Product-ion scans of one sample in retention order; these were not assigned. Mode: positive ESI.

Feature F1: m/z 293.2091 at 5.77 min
{293.2076, 100.00}, {275.1965, 23.03}, {291.1920, 21.52}, {92.0437, 17.88}, {278.2237, 15.15}, {153.0782, 13.33}, {199.2043, 13.33}, {101.0248, 13.02}, {259.2187, 13.02}, {135.1228, 12.43}, {162.9087, 12.43}, {212.7969, 12.43}, {231.1994, 12.43}, {275.2241, 12.43}, {281.9175, 12.12}, {276.2023, 11.52}, {217.7583, 11.21}, {204.7880, 10.91}, {266.2806, 10.61}, {237.2211, 10.30}, {251.1592, 10.30}, {291.2569, 10.30}, {231.1722, 10.00}, {98.9847, 9.09}, {263.2332, 9.09}, {235.2083, 8.48}, {214.2452, 8.18}, {268.0829, 8.18}, {260.2162, 7.88}, {241.1950, 7.57}

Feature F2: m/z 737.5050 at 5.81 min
{737.4988, 100.00}, {227.2017, 13.93}, {593.3221, 9.78}, {702.9094, 9.62}, {228.2039, 8.79}, {481.2511, 8.62}, {680.9550, 8.46}, {421.2854, 8.12}, {217.0977, 7.96}, {567.2897, 7.96}, {724.4658, 7.96}, {727.9252, 7.96}, {603.3998, 7.46}, {619.9929, 7.46}, {695.0395, 7.46}, {325.1252, 7.13}, {680.3838, 7.13}, {690.3565, 6.96}, {320.9043, 6.80}, {547.3219, 6.80}, {726.7485, 6.80}, {232.9213, 6.63}, {470.3286, 6.63}, {653.8341, 6.63}, {703.4261, 6.63}, {704.3843, 6.63}, {203.1108, 6.47}, {481.3035, 6.47}, {635.3806, 6.47}, {702.4100, 6.47}, {542.2955, 6.30}, {735.8779, 6.30}, {133.0967, 6.14}, {721.0841, 6.14}, {429.2725, 5.97}, {678.7598, 5.80}

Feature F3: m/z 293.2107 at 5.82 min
{293.2102, 100.00}, {291.1900, 84.28}, {275.2007, 47.71}, {235.1379, 28.93}, {291.1446, 27.93}, {158.9647, 27.42}, {183.9781, 26.90}, {261.0514, 26.39}, {291.2434, 25.39}, {114.0164, 22.84}, {155.1436, 22.84}, {252.2041, 22.84}, {255.1267, 22.84}, {175.1510, 21.83}, {140.9164, 19.80}, {141.1055, 19.29}, {226.8859, 19.29}, {193.1440, 18.79}, {105.0713, 18.27}, {255.1649, 18.27}, {167.0833, 17.76}, {207.1385, 17.26}, {231.2083, 16.75}, {253.2132, 15.73}, {203.1392, 15.23}, {277.1919, 15.23}, {182.2330, 14.21}, {273.1805, 13.71}, {128.0638, 12.70}

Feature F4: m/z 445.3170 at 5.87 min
{445.3118, 100.00}, {282.1080, 19.68}, {123.0486, 17.74}, {271.1122, 16.46}, {442.3648, 15.48}, {226.9701, 14.84}, {299.1526, 14.51}, {410.2557, 14.20}, {308.2117, 13.87}, {157.1209, 13.55}, {301.1802, 13.55}, {367.2132, 13.22}, {229.1190, 12.90}, {443.2527, 12.90}, {411.1794, 12.59}, {424.2404, 12.59}, {307.1504, 12.26}, {329.1753, 11.94}, {351.1269, 11.94}, {380.3222, 11.94}, {434.2646, 11.94}, {283.2458, 11.29}, {179.0979, 10.97}, {436.8274, 10.97}, {141.9225, 10.32}, {151.0388, 10.32}, {236.0546, 10.32}, {429.2111, 10.32}, {260.8170, 10.00}, {442.2350, 10.00}, {377.2156, 9.03}, {412.7953, 8.06}, {419.1684, 7.74}, {343.1286, 7.10}

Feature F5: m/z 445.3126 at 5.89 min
{445.3169, 100.00}, {152.0726, 35.06}, {207.0756, 27.83}, {443.3279, 27.83}, {210.0649, 23.71}, {313.1649, 23.71}, {442.2892, 22.68}, {136.9193, 21.66}, {339.3489, 21.13}, {156.0772, 20.62}, {224.0857, 20.62}, {295.2478, 20.10}, {319.1242, 19.59}, {443.2999, 19.59}, {128.0616, 19.07}, {358.1693, 19.07}, {443.2554, 18.04}, {200.1576, 17.53}, {232.1718, 17.53}, {337.2403, 17.53}, {291.1922, 17.00}, {300.1792, 16.49}, {321.2325, 15.98}, {359.2021, 15.98}, {277.1390, 14.95}, {312.2464, 14.43}, {442.2557, 14.43}, {109.0998, 10.83}

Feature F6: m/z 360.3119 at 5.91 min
{360.3122, 100.00}, {104.0716, 40.65}, {342.2952, 24.21}, {199.1341, 23.74}, {333.1813, 12.33}, {358.1474, 10.96}, {105.0716, 10.73}, {217.1463, 10.73}, {288.9384, 10.27}, {358.2480, 10.27}, {171.1235, 10.05}, {243.1371, 10.05}, {153.0931, 9.59}, {123.0773, 9.13}, {129.8949, 9.13}, {158.9700, 8.91}, {218.1462, 8.91}, {235.1321, 8.91}, {341.2805, 8.67}, {358.2189, 8.22}, {122.0791, 7.99}, {291.1450, 7.99}, {317.1437, 7.99}, {249.1478, 7.76}, {257.1453, 7.76}, {147.0854, 7.31}, {343.2872, 7.08}, {98.0208, 6.62}, {180.9807, 6.62}, {197.9423, 6.39}, {97.1027, 6.16}, {200.1437, 6.16}, {283.7720, 6.16}, {341.2253, 5.71}, {342.8228, 5.71}

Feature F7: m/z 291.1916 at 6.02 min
{291.1944, 100.00}, {289.1513, 27.73}, {272.0342, 8.40}, {250.9262, 8.25}, {255.2457, 7.79}, {258.1435, 7.79}, {187.1506, 7.50}, {275.7034, 7.50}, {147.0831, 7.20}, {255.2195, 7.20}, {253.2139, 6.90}, {204.8594, 6.60}, {168.0782, 6.45}, {234.0958, 6.45}, {103.0474, 6.30}, {211.0703, 6.00}, {288.1306, 6.00}, {275.2046, 5.85}, {94.0056, 5.70}, {162.9902, 5.70}, {154.8442, 5.25}, {237.0926, 5.10}, {253.1633, 5.10}, {289.2229, 5.10}, {233.0837, 4.95}, {147.1120, 4.80}, {190.0397, 4.80}, {222.9256, 4.80}, {248.2598, 4.80}, {199.8596, 4.50}, {275.9645, 4.50}, {178.0422, 4.35}

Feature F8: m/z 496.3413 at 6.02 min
{496.3352, 100.00}, {289.1789, 45.39}, {133.1062, 42.31}, {280.1662, 39.23}, {459.2040, 38.45}, {104.1088, 36.16}, {475.9315, 35.38}, {481.2479, 33.84}, {484.7252, 31.54}, {124.9992, 30.76}, {183.1426, 30.00}, {236.1536, 30.00}, {237.1539, 30.00}, {472.6547, 30.00}, {110.1064, 29.22}, {411.1598, 28.47}, {275.2046, 27.69}, {423.1512, 27.69}, {446.2417, 27.69}, {184.0783, 26.93}, {349.2056, 26.93}, {354.2072, 26.93}, {493.3473, 26.93}, {303.9605, 26.15}, {381.0844, 26.15}, {494.3911, 26.15}, {421.0617, 25.39}, {431.1683, 25.39}, {493.3163, 25.39}, {227.1953, 24.61}, {229.8701, 24.61}, {352.2060, 24.61}, {393.1484, 24.61}, {416.2970, 23.84}, {493.2854, 23.84}, {231.0757, 23.07}

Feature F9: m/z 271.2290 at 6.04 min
{223.2065, 100.00}, {224.2106, 45.51}, {79.8833, 29.00}, {183.1346, 28.49}, {253.2138, 26.49}, {105.0695, 26.00}, {127.1176, 24.50}, {233.1406, 24.50}, {215.1700, 23.50}, {104.0499, 23.00}, {109.0997, 23.00}, {173.1657, 22.50}, {117.0695, 22.00}, {126.0294, 22.00}, {217.1942, 22.00}, {233.1680, 22.00}, {113.1195, 21.50}, {229.2160, 21.00}, {269.2088, 21.00}, {141.1257, 20.50}, {138.0982, 20.00}, {207.2020, 19.49}, {252.2141, 19.49}, {115.0775, 18.99}, {158.9576, 18.99}, {269.1238, 18.01}, {133.1016, 17.50}, {235.2056, 17.00}, {251.1961, 16.50}, {135.1206, 14.50}, {144.1100, 14.50}, {168.0962, 14.50}, {195.1383, 14.50}, {129.0254, 14.00}, {146.1336, 13.50}, {271.2273, 13.50}

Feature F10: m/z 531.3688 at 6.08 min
{531.3643, 100.00}, {529.3493, 97.05}, {527.3159, 71.52}, {529.8128, 51.15}, {389.2595, 38.36}, {313.1940, 34.86}, {466.7587, 33.71}, {219.1031, 31.98}, {142.9466, 31.38}, {528.6225, 31.38}, {97.0559, 30.23}, {213.1344, 30.23}, {528.2944, 30.23}, {371.2296, 29.65}, {335.1503, 29.06}, {528.3311, 27.90}, {501.9568, 26.73}, {509.9658, 26.15}, {453.0453, 25.58}, {221.1287, 25.00}, {336.1849, 25.00}, {347.2264, 25.00}, {355.2834, 25.00}, {469.1094, 25.00}, {498.3159, 25.00}, {413.2736, 23.83}, {511.3870, 23.83}, {127.0370, 23.25}, {395.2312, 23.25}, {528.4225, 23.25}, {132.0842, 22.67}, {459.3196, 22.67}, {505.8302, 22.67}, {193.8035, 21.50}, {332.9459, 21.50}, {342.7055, 21.50}

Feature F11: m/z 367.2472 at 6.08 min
{367.2493, 100.00}, {365.2728, 34.20}, {296.9851, 25.10}, {264.2391, 20.78}, {229.1919, 20.35}, {161.1433, 19.48}, {343.1589, 19.48}, {175.1279, 19.04}, {263.2371, 19.04}, {91.0688, 18.18}, {348.2582, 17.75}, {199.1289, 17.32}, {277.2193, 17.32}, {266.2033, 16.88}, {117.9715, 16.46}, {227.1835, 16.46}, {305.2495, 16.46}, {188.2197, 16.02}, {244.1938, 16.02}, {301.0842, 15.59}, {351.1725, 15.59}, {233.2290, 15.15}, {235.1264, 15.15}, {180.1119, 14.72}, {349.2427, 14.72}, {365.1354, 14.28}, {365.2272, 13.85}, {220.1354, 13.42}, {349.2097, 13.42}, {135.0491, 12.99}, {333.2655, 12.99}, {175.0305, 12.55}, {351.2993, 12.12}, {365.6710, 12.12}, {263.2888, 11.25}, {305.1731, 11.25}

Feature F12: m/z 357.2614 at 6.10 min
{357.2600, 100.00}, {355.1528, 10.72}, {309.2084, 5.93}, {187.0252, 5.25}, {355.2798, 5.25}, {236.1647, 5.13}, {165.9175, 4.79}, {258.1848, 4.68}, {107.0659, 4.56}, {335.9079, 4.56}, {289.0974, 3.99}, {289.1752, 3.99}, {350.0984, 3.99}, {193.1248, 3.88}, {286.1641, 3.88}, {119.0177, 3.76}, {287.0908, 3.65}, {332.2084, 3.65}, {233.0188, 3.53}, {314.1981, 3.42}, {245.7977, 3.31}, {247.3040, 3.08}, {355.3645, 2.85}, {175.1012, 2.74}, {340.2334, 2.74}, {355.7518, 2.74}, {332.7745, 2.62}, {321.2649, 2.39}, {330.2162, 2.17}, {353.8548, 2.17}, {334.2502, 1.94}

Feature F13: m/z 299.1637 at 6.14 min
{299.1619, 100.00}, {240.2410, 8.06}, {297.2558, 7.93}, {241.0746, 6.11}, {129.9993, 5.85}, {209.1949, 5.85}, {191.1815, 5.72}, {271.1690, 5.72}, {297.2314, 5.72}, {159.1156, 5.46}, {250.1416, 5.20}, {256.2410, 5.20}, {260.1169, 5.07}, {273.9813, 4.94}, {227.2071, 4.68}, {258.2457, 4.55}, {233.8460, 4.42}, {127.0727, 4.16}, {279.1508, 4.16}, {281.1663, 4.16}, {296.7480, 4.16}, {284.2718, 3.90}, {235.1657, 3.51}, {149.1321, 2.73}, {278.8915, 2.60}, {296.1722, 2.60}, {207.1703, 2.47}

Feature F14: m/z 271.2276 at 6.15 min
{271.2250, 100.00}, {156.1470, 55.57}, {155.1469, 42.97}, {201.0457, 41.48}, {229.2169, 41.48}, {233.1907, 40.75}, {155.1786, 39.99}, {107.0845, 37.77}, {97.0655, 35.55}, {225.2195, 35.55}, {234.2053, 35.55}, {125.0949, 34.81}, {95.0874, 34.08}, {269.1726, 34.08}, {137.1338, 33.33}, {149.1333, 33.33}, {236.2076, 33.33}, {109.0646, 31.86}, {123.1193, 31.86}, {137.0919, 31.86}, {133.1015, 28.88}, {155.0794, 28.88}, {135.1182, 28.15}, {205.1908, 28.15}, {215.1833, 27.42}, {233.2195, 24.44}, {121.1003, 23.71}, {269.2118, 23.71}, {217.2095, 22.22}, {139.1526, 21.48}, {216.1812, 21.48}, {235.1688, 19.26}, {219.7926, 17.04}, {198.9741, 16.30}, {146.1070, 13.33}, {253.2074, 10.37}

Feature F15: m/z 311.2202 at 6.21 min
{311.2179, 100.00}, {267.1906, 13.83}, {120.0141, 12.67}, {258.8694, 10.60}, {103.0553, 10.37}, {265.1450, 10.14}, {93.0762, 9.91}, {295.9151, 9.91}, {309.1310, 9.91}, {224.1214, 9.45}, {197.1476, 8.98}, {271.2432, 8.29}, {309.2410, 8.06}, {199.1653, 7.60}, {243.1733, 7.14}, {189.0063, 6.22}, {125.1014, 5.99}, {293.2037, 5.99}

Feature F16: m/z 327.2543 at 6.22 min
{327.2526, 100.00}, {309.2347, 56.05}, {251.1275, 50.49}, {304.1821, 49.54}, {196.9409, 48.61}, {310.1994, 46.73}, {283.2322, 44.85}, {310.2975, 42.99}, {294.3286, 42.07}, {269.1331, 41.11}, {218.1431, 40.19}, {280.1823, 38.31}, {293.1893, 38.31}, {139.9612, 37.38}, {303.1555, 37.38}, {261.2123, 34.57}, {291.1481, 34.57}, {312.3202, 34.57}, {325.2473, 34.57}, {249.2544, 32.71}, {257.1271, 32.71}, {289.1549, 32.71}, {292.1168, 32.71}, {311.3186, 31.79}, {176.1138, 29.91}, {137.1310, 28.98}, {267.2557, 28.03}, {199.9408, 25.24}, {325.2170, 25.24}, {250.2483, 22.42}, {260.1230, 22.42}, {269.2506, 13.09}, {103.0311, 11.21}, {178.9779, 9.34}

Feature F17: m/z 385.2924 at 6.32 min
{385.2915, 100.00}, {199.1703, 28.00}, {338.7842, 25.71}, {351.1376, 24.00}, {114.0759, 22.85}, {259.0870, 22.85}, {136.1100, 22.29}, {383.2889, 16.58}, {369.3133, 15.43}, {343.2203, 14.86}, {341.1990, 14.28}, {369.3784, 13.71}, {219.0581, 12.57}

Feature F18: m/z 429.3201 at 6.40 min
{429.3196, 100.00}, {426.3527, 14.55}, {427.3658, 14.55}, {319.2196, 11.94}, {401.1204, 11.00}, {371.1599, 10.82}, {210.1172, 10.63}, {427.2979, 8.95}, {244.1718, 8.77}, {228.2044, 8.58}, {135.0558, 8.40}, {285.1418, 8.02}, {330.2092, 8.02}, {285.9388, 7.84}, {395.2743, 7.46}, {368.2746, 7.28}, {383.2899, 7.28}, {263.1593, 6.90}, {309.2822, 6.71}, {364.2713, 6.71}, {238.0190, 6.53}, {239.0395, 6.53}, {335.1171, 6.53}, {358.8897, 6.34}, {144.1028, 6.16}, {192.0009, 5.78}, {227.2043, 5.78}, {401.1882, 5.41}, {420.2289, 5.22}

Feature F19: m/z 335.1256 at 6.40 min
{335.1272, 100.00}, {295.1663, 15.93}, {333.2144, 8.20}, {332.3237, 7.14}, {333.3334, 7.14}, {77.8981, 5.94}, {125.0526, 5.71}, {306.6765, 5.59}, {296.1484, 5.23}, {296.1898, 5.23}, {175.9926, 5.11}, {285.1384, 5.11}, {135.9919, 4.87}, {198.0488, 4.87}, {222.1744, 4.87}, {297.0705, 4.64}, {313.1725, 4.64}, {241.9470, 4.16}, {315.2540, 4.04}, {197.1591, 3.92}, {332.2340, 3.92}, {205.0332, 3.69}, {251.0933, 3.69}, {285.8715, 3.69}, {319.2954, 3.45}, {287.1989, 2.97}, {263.8895, 2.85}

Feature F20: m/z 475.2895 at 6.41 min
{475.2867, 100.00}, {473.2704, 27.54}, {473.3381, 20.07}, {107.0866, 19.04}, {472.3085, 17.35}, {473.7653, 17.00}, {409.2450, 16.32}, {227.2052, 15.99}, {219.1234, 15.65}, {217.1187, 15.31}, {265.1324, 13.94}, {202.1027, 13.61}, {199.0950, 13.27}, {295.1663, 13.27}, {339.1605, 13.27}, {407.2865, 13.27}, {204.9050, 12.59}, {353.1179, 12.59}, {439.2856, 12.59}, {315.2752, 12.24}, {359.2292, 12.24}, {407.1604, 12.24}, {439.7863, 12.24}, {455.5179, 11.90}, {473.1783, 11.90}, {131.8234, 11.57}, {461.3261, 11.57}, {203.1112, 10.88}, {355.1929, 10.88}, {266.8170, 10.55}, {90.0913, 9.86}, {308.2085, 9.86}, {425.3403, 9.86}, {469.9886, 9.19}

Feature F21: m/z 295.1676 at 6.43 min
{295.1683, 100.00}, {293.2071, 47.14}, {279.2368, 21.52}, {293.0332, 16.35}, {279.9897, 15.26}, {137.1363, 13.62}, {97.0636, 13.35}, {277.2159, 11.99}, {117.0674, 11.44}, {235.1339, 11.17}, {138.1286, 10.90}, {131.1092, 10.63}, {179.1381, 10.63}, {275.1519, 10.08}, {200.2200, 9.81}, {257.2426, 9.81}, {277.1728, 9.54}, {121.0961, 9.27}, {266.2426, 8.99}, {275.2477, 8.17}, {163.0945, 7.90}, {161.1331, 7.35}, {280.2362, 7.09}, {293.1115, 6.54}

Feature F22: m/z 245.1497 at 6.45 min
{245.1517, 100.00}, {202.1888, 50.88}, {174.9932, 20.62}, {220.2023, 16.83}, {147.1191, 16.15}, {175.0933, 15.12}, {167.8665, 14.43}, {203.1905, 14.43}, {201.1918, 12.72}, {135.0580, 12.03}, {137.0988, 11.68}, {229.2065, 11.68}, {217.1391, 10.31}, {185.1844, 9.97}, {243.1712, 8.25}, {157.9353, 7.56}, {191.1798, 6.87}, {188.9326, 4.81}

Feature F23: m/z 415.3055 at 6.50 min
{415.3045, 100.00}, {297.1855, 18.86}, {211.7820, 17.83}, {373.1640, 15.25}, {314.1909, 13.44}, {204.0823, 13.18}, {356.6908, 12.92}, {363.2195, 11.63}, {392.1817, 11.63}, {399.2408, 11.37}, {321.2149, 11.11}, {289.1989, 10.60}, {413.2666, 10.33}, {368.1865, 10.08}, {147.1119, 9.82}, {298.1827, 9.56}, {301.1367, 9.30}, {273.1479, 9.05}, {225.1298, 8.53}, {319.2134, 8.53}, {355.2414, 8.53}, {341.2069, 8.01}, {310.3118, 7.75}, {412.3475, 7.75}, {348.2315, 7.50}, {349.2462, 7.50}, {397.3025, 7.23}, {351.0897, 6.20}, {410.7276, 5.94}, {329.1862, 5.43}, {412.7105, 5.17}, {340.1819, 3.88}, {364.0469, 3.62}

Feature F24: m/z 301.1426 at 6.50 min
{301.1418, 100.00}, {151.1489, 19.76}, {285.2310, 17.44}, {264.0671, 17.05}, {298.3494, 17.05}, {220.1969, 16.28}, {111.9518, 15.89}, {299.1802, 15.89}, {216.0173, 15.50}, {157.1284, 15.11}, {211.2118, 14.34}, {299.0735, 13.18}, {286.2516, 12.79}, {299.2938, 12.79}, {110.0353, 12.40}, {283.2625, 12.40}, {259.1547, 12.02}, {299.2091, 12.02}, {103.9889, 10.47}, {191.1743, 8.92}, {281.0327, 7.37}, {299.3489, 5.04}

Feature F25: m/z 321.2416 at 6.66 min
{321.2391, 100.00}, {319.2261, 45.63}, {286.2418, 5.00}, {117.0694, 4.00}, {143.0701, 3.92}, {265.2653, 3.34}, {281.9846, 3.34}, {318.0590, 3.25}, {105.0920, 3.09}, {278.9282, 2.92}, {319.0181, 2.92}, {287.1719, 2.84}, {281.3033, 2.75}, {277.2201, 2.67}, {259.2158, 2.42}, {265.1519, 2.42}, {318.3288, 2.25}, {319.0536, 2.00}, {310.3752, 1.83}

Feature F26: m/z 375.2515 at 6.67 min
{375.2494, 100.00}, {282.2053, 14.11}, {107.0639, 11.88}, {255.2067, 11.88}, {315.1869, 11.39}, {338.7044, 11.14}, {373.2758, 10.89}, {113.1364, 10.39}, {319.2243, 10.39}, {262.1819, 9.90}, {265.1486, 9.41}, {316.1953, 8.66}, {171.0690, 8.17}, {308.8972, 8.17}, {373.2377, 7.67}, {261.1741, 6.43}, {370.3629, 6.19}, {372.2652, 6.19}, {371.8314, 5.69}, {356.2815, 3.22}, {259.7384, 2.97}

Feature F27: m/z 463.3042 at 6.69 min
{463.3014, 100.00}, {461.2770, 17.77}, {457.8161, 15.04}, {101.0647, 12.99}, {460.2777, 12.30}, {289.1680, 11.39}, {156.0697, 11.16}, {321.8855, 11.16}, {216.8632, 10.93}, {328.6696, 10.71}, {447.2629, 10.71}, {423.2731, 10.48}, {147.1141, 10.25}, {285.1747, 10.25}, {429.2931, 9.56}, {300.1656, 9.11}, {325.2401, 8.89}, {275.1974, 8.43}, {322.7394, 8.43}, {373.1981, 8.43}, {225.9635, 8.20}, {312.1935, 8.20}, {425.3311, 8.20}, {373.2256, 7.97}, {303.1865, 7.75}, {96.0835, 7.52}, {302.0474, 7.29}, {215.0907, 7.06}, {330.2845, 7.06}, {461.2456, 7.06}, {385.1655, 6.84}, {276.1623, 6.38}, {435.2684, 6.38}, {336.1811, 6.15}, {352.2164, 6.15}, {443.2983, 6.15}

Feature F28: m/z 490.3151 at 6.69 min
{487.3564, 100.00}, {488.3542, 46.80}, {271.1699, 43.26}, {401.3587, 36.89}, {259.2537, 36.18}, {146.0972, 34.74}, {241.1206, 34.03}, {204.1559, 31.20}, {269.1232, 31.20}, {424.0965, 31.20}, {266.1569, 30.49}, {280.1255, 30.49}, {123.0771, 29.79}, {352.2463, 29.79}, {283.1599, 28.37}, {320.3234, 28.37}, {173.1365, 27.66}, {367.2509, 27.66}, {234.9700, 26.95}, {272.1634, 26.95}, {409.2884, 26.95}, {435.3058, 26.95}, {131.0860, 26.25}, {217.1916, 26.25}, {271.2332, 24.82}, {487.2636, 24.82}, {487.4314, 23.40}, {238.1413, 22.69}, {265.1410, 22.69}, {465.1976, 22.69}, {488.2894, 22.69}, {105.0999, 21.98}, {189.1267, 21.98}, {452.2139, 21.98}, {375.1924, 19.86}

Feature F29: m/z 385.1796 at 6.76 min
{385.1805, 100.00}, {383.1908, 20.15}, {234.2808, 9.52}, {268.3105, 9.33}, {211.1709, 8.58}, {272.1700, 8.58}, {276.1951, 8.40}, {165.1336, 8.02}, {383.2224, 8.02}, {361.2339, 7.46}, {269.1000, 7.28}, {272.0695, 7.28}, {345.1438, 7.28}, {369.1257, 7.09}, {140.1683, 6.90}, {194.0826, 6.90}, {197.1110, 6.53}, {128.9617, 6.34}, {175.8258, 6.16}, {283.1514, 5.97}, {209.1886, 5.78}, {342.2105, 5.60}, {341.1877, 5.04}, {360.2289, 5.04}, {271.1640, 4.48}, {337.2069, 4.29}, {383.2731, 3.17}

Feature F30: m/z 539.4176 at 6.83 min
{371.2268, 100.00}, {537.8148, 83.74}, {539.4230, 80.62}, {133.0850, 79.83}, {537.2971, 62.01}, {177.1126, 60.45}, {537.3321, 54.25}, {287.1347, 43.41}, {302.2908, 43.41}, {359.2064, 39.53}, {472.2564, 39.53}, {518.6989, 37.99}, {112.1204, 37.21}, {405.0241, 35.67}, {537.3993, 34.89}, {199.2100, 34.11}, {309.1910, 33.33}, {243.1620, 32.57}, {283.1763, 32.57}, {113.0813, 31.79}, {353.2113, 31.01}, {416.2805, 31.01}, {473.3434, 31.01}, {496.3843, 31.01}, {536.3271, 31.01}, {263.1438, 30.22}, {295.2003, 30.22}, {301.2719, 30.22}, {537.2286, 30.22}, {161.1127, 29.47}, {257.2507, 29.47}, {317.1402, 29.47}, {497.2005, 28.69}, {205.1956, 27.91}, {505.3730, 27.91}, {477.3696, 27.12}

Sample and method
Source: Homo sapiens
Instrument: maXis
Preparation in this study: Skin swabs extracted in 50% ethanol, analysed by LC-MS/MS on a Bruker maXis qTOF.
Sample: time: day 5; material: facial skin swab
Title: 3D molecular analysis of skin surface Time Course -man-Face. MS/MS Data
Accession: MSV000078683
